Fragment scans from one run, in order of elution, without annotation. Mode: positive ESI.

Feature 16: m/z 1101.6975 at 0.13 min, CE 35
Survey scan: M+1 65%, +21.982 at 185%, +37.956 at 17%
485.302 163
486.188 83
504.245 61
607.297 131
647.234 309
665.314 999
891.378 54
892.287 57
1043.299 232
1083.520 203

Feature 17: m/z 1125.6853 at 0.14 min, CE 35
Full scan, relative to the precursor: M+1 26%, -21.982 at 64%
865.441 41
995.748 33
996.529 73
1039.607 89
1066.984 495
1067.629 999
1068.618 99
1097.627 39
1107.531 383

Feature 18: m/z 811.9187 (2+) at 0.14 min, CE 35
666.155 197
666.765 170
680.185 649
680.968 519
723.030 284
736.692 802
737.434 999
788.574 250
1165.497 277
1223.550 130

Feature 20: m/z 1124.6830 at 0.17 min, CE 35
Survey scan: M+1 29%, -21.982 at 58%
994.478 86
995.518 88
1037.531 56
1038.547 61
1065.570 963
1066.553 999
1067.500 45
1096.558 41
1105.534 228
1106.541 278

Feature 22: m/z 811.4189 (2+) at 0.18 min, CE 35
666.076 222
680.130 952
680.986 229
722.666 230
736.307 452
737.065 999
1065.387 132
1164.495 293
1165.469 236
1222.568 133

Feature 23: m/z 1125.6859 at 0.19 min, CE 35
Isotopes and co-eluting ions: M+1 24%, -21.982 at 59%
995.552 74
996.585 106
1038.715 48
1039.594 64
1066.564 687
1067.600 999
1068.630 60
1097.689 34
1106.474 135
1107.550 285

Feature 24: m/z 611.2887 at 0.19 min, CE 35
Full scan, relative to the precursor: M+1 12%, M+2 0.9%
195.143 124
366.276 127
397.223 354
398.226 756
399.327 162
437.110 126
448.186 413
449.218 999
450.245 191
578.298 196

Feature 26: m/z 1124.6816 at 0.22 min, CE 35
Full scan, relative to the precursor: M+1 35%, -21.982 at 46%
864.417 34
994.548 36
995.532 82
1038.629 64
1065.523 423
1066.550 999
1067.549 57
1096.610 35
1105.555 88
1106.558 291

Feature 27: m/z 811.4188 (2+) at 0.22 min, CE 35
666.119 254
680.028 721
680.976 118
722.652 159
736.611 999
737.452 188
788.106 150
1164.455 183
1165.513 159
1221.533 114

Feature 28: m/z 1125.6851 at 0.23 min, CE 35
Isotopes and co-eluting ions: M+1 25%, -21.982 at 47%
995.774 72
996.667 77
1038.586 45
1039.581 67
1065.883 56
1066.697 808
1067.604 999
1068.634 45
1106.725 173
1107.625 294

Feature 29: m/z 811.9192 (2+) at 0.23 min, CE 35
666.174 261
666.981 126
680.406 977
722.787 189
728.120 127
736.720 999
737.469 636
788.551 302
1165.530 269
1222.500 162

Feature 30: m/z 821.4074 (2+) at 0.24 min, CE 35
668.515 606
676.795 483
682.399 895
799.170 579
804.267 576
1133.409 590
1169.391 808
1226.420 999
1227.479 521
1246.452 609

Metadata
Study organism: Spinacia oleracea
Acquired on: LTQ-FT (Thermo Fisher Scientific)
This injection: cultivar: Wasesaradaakari; treatment: no film; tissue: leaf; organism: Spinacia oleracea
Accession: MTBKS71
